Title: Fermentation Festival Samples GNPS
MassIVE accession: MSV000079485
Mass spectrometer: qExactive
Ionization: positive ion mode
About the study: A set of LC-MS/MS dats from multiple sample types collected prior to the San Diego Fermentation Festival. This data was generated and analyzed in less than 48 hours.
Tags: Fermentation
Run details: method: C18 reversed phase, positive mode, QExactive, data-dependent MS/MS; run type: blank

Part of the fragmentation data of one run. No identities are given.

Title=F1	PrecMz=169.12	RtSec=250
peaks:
102.132=30
107.086=1000
109.065=117
109.101=203
117.966=37
123.080=52
123.117=360
127.039=35
133.101=36
151.112=440
169.122=193

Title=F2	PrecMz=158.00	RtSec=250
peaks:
102.092=115
106.992=631
111.969=20
125.003=1000
158.003=27

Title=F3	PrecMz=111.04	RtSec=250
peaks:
111.044=344
111.081=1000
111.092=308

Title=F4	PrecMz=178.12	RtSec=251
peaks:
119.049=322
146.024=993
149.023=20
150.026=56
154.942=88
154.969=56
172.952=99
178.123=1000

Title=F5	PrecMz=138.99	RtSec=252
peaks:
111.044=36
111.080=23
113.964=139
114.971=37
115.970=1000
116.972=111
116.985=24
121.029=383
121.101=181

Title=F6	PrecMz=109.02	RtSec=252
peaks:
104.614=1000

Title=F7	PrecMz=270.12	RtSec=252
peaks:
145.064=29
176.143=402
184.053=43
194.073=40
212.084=627
252.115=1000

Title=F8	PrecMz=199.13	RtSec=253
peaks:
100.076=394
106.993=192
111.117=526
121.102=48
125.003=183
128.952=46
158.003=215
158.154=46
176.014=44
194.118=49
199.130=1000

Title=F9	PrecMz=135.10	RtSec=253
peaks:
105.070=129
107.049=133
107.086=1000
107.130=28
109.065=31
117.069=27

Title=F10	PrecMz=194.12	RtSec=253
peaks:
107.049=42
135.044=412
136.112=60
141.970=176
142.978=92
147.957=10
170.913=15
170.973=242
188.924=16
194.117=1000

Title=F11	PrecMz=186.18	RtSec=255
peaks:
107.086=1000
139.980=710

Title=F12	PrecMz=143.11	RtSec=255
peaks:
101.071=178
101.950=182
102.013=128
107.086=33
113.964=67
114.149=32
114.967=69
119.961=47
120.024=1000
121.936=25
125.060=47
125.096=137
128.062=32
143.107=219

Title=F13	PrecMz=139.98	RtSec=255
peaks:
111.968=24
114.089=26
116.966=1000
139.982=694

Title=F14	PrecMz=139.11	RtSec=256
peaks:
111.045=37
113.964=303
115.970=1000
116.972=141
121.029=362
121.040=55
121.101=237
131.974=51
139.112=668

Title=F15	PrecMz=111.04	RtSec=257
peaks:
111.044=428
111.081=1000
111.092=245

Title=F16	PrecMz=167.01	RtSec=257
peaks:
102.971=1000
107.086=147
109.065=51
109.102=37
115.970=48
120.981=245
121.101=167
125.986=660
143.965=55
143.975=199
143.997=414
149.023=432
149.097=48
149.132=154

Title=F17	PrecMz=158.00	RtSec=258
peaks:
102.092=134
106.992=785
111.968=33
125.003=1000
158.004=22

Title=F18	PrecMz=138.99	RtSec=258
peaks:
111.080=50
113.964=232
115.970=1000
116.972=126
121.029=473
121.101=214
131.974=35

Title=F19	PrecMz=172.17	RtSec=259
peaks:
102.091=34
107.950=102
125.961=38
130.967=286
148.977=504
172.169=1000

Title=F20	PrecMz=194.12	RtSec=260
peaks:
107.049=21
118.955=12
123.962=9
124.967=11
135.044=327
136.112=55
141.970=107
142.978=58
147.957=11
152.962=10
153.127=15
156.957=14
170.973=238
188.924=10
194.117=1000

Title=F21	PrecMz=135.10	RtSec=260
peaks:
105.070=111
107.049=62
107.086=1000

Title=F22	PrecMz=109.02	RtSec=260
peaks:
109.065=637
109.077=536
109.101=1000

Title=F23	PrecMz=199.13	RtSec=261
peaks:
100.076=604
106.992=290
109.101=59
111.080=61
111.117=571
121.101=50
125.002=409
127.848=47
158.003=246
193.948=81
194.016=57
199.131=1000

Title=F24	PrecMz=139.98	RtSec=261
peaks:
111.969=44
116.966=1000
139.982=686

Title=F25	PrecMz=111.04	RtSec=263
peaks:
104.426=1000

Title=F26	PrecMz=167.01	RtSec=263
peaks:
102.971=1000
105.034=37
107.086=177
109.065=35
109.102=29
115.970=27
118.964=40
120.981=250
121.028=40
121.101=110
125.965=46
125.986=724
139.075=29
143.966=59
143.975=124
143.996=485
149.023=383
149.044=31
149.096=50
149.116=31
149.133=42
162.960=32

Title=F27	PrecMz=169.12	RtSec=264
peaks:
107.086=1000
109.065=65
109.102=249
123.080=71
123.117=259
133.101=150
151.075=31
151.112=323
169.122=190

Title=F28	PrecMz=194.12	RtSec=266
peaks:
107.049=32
116.966=12
118.955=15
119.962=13
135.044=308
135.105=9
136.112=59
141.970=112
142.978=56
147.957=13
153.126=10
156.958=11
158.037=10
170.973=183
176.987=8
194.117=1000

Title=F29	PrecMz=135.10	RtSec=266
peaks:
105.070=109
107.049=108
107.086=1000

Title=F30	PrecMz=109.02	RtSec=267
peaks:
107.085=1000
